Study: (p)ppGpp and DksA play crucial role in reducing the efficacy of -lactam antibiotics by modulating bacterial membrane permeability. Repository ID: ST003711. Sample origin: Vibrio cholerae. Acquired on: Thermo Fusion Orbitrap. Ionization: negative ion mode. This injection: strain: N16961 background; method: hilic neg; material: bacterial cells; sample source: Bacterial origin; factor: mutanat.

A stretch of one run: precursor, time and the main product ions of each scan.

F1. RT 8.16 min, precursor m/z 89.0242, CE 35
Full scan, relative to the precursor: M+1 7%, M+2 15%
50.5284 (44), 51.8369 (48), 53.5025 (40), 55.6755 (34), 59.2401 (36), 60.0361 (37), 71.0211 (48), 79.4124 (37), 89.0239 (100)

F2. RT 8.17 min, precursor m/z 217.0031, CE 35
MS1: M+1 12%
51.0056 (10), 59.0135 (100), 94.9244 (11), 174.9918 (26)

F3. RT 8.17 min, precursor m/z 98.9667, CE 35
59.0136 (100), 60.9927 (77), 66.0164 (16), 84.0415 (15)

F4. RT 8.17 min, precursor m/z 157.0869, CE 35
59.0135 (100)

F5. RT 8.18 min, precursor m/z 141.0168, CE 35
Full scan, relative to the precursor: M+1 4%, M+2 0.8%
59.0135 (100)

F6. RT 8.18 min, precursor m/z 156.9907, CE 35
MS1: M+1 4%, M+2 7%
59.0135 (100)

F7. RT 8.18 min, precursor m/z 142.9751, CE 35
59.0135 (100), 60.0167 (6), 60.9925 (3), 61.0177 (2), 80.9163 (3), 99.0059 (3)

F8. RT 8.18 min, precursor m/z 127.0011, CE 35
59.0135 (100), 62.9815 (5), 69.0973 (6), 93.0220 (6), 123.1642 (6)

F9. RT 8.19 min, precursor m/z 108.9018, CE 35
55.5535 (92), 55.8929 (92), 56.3368 (91), 57.4473 (81), 57.5735 (98), 60.4239 (91), 68.0177 (90), 81.0316 (85), 99.2042 (100)

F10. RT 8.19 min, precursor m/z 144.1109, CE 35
55.0386 (31), 59.0134 (30), 61.9879 (100), 84.0561 (36), 99.9254 (55)

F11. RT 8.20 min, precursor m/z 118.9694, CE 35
59.0135 (100)

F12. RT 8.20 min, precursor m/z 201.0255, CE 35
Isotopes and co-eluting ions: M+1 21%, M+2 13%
59.0135 (100), 97.1333 (17), 111.0118 (19), 117.9813 (21), 171.9414 (21), 172.8238 (21), 183.1074 (26), 189.8267 (20)

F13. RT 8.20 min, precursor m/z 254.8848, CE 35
59.0135 (100), 101.9604 (3), 129.9442 (3), 149.9767 (3), 149.9892 (3), 150.0078 (3), 163.1853 (3), 217.7739 (3)

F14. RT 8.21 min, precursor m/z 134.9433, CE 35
59.0134 (100), 67.0085 (64), 90.0034 (59), 99.9254 (85), 129.1511 (57)

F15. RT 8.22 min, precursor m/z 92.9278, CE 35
59.0134 (47), 65.0140 (100), 65.9981 (37)

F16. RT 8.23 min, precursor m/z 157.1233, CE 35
59.0135 (100)

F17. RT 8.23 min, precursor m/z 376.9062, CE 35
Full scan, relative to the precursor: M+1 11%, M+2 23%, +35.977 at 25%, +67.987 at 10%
59.0135 (100), 141.0163 (72), 150.0032 (22), 185.8503 (18), 373.3529 (20)

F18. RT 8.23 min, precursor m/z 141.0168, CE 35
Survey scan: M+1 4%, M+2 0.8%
59.0135 (100)

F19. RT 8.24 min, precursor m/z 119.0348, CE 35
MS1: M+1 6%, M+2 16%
59.0135 (100)

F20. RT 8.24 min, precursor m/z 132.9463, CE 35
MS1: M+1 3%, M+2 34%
54.8280 (19), 55.7797 (22), 56.3003 (18), 58.7062 (21), 59.0134 (89), 62.2174 (18), 71.0133 (80), 84.5552 (22), 115.0032 (100)

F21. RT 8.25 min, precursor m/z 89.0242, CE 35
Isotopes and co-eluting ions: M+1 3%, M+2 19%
51.0160 (28), 59.9877 (31), 80.0460 (27), 85.0749 (28), 89.0239 (100)

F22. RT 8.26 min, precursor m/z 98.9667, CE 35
50.9359 (14), 55.0768 (14), 59.0135 (100), 60.9926 (64)

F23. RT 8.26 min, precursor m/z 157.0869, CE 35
59.0135 (100)

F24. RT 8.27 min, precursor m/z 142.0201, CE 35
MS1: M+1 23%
55.5093 (2), 59.0135 (100), 60.0168 (19), 83.5910 (2), 87.5606 (2), 99.0196 (3), 111.7593 (3)

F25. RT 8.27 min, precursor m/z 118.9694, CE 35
59.0135 (100)

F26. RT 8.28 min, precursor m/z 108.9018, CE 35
56.4391 (91), 58.5925 (96), 60.4283 (91), 60.4820 (87), 63.1417 (85), 67.7100 (91), 80.6512 (76), 80.8180 (87), 82.3066 (85), 84.0106 (98), 84.3109 (100), 84.3592 (87)

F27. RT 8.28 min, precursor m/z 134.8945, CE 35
54.0496 (24), 59.0134 (57), 99.1379 (28), 115.1162 (32), 134.8940 (100)

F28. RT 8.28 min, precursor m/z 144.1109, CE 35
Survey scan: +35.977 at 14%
61.9310 (19), 61.9880 (100), 75.1046 (25), 97.8956 (21), 144.1105 (35)

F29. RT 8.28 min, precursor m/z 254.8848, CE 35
59.0135 (100), 93.0482 (2), 116.9720 (3), 117.0034 (3), 156.9902 (4)

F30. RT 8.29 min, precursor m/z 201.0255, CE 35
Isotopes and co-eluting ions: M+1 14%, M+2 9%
56.0011 (12), 56.9989 (14), 59.0135 (100), 97.9398 (12), 125.0728 (14)
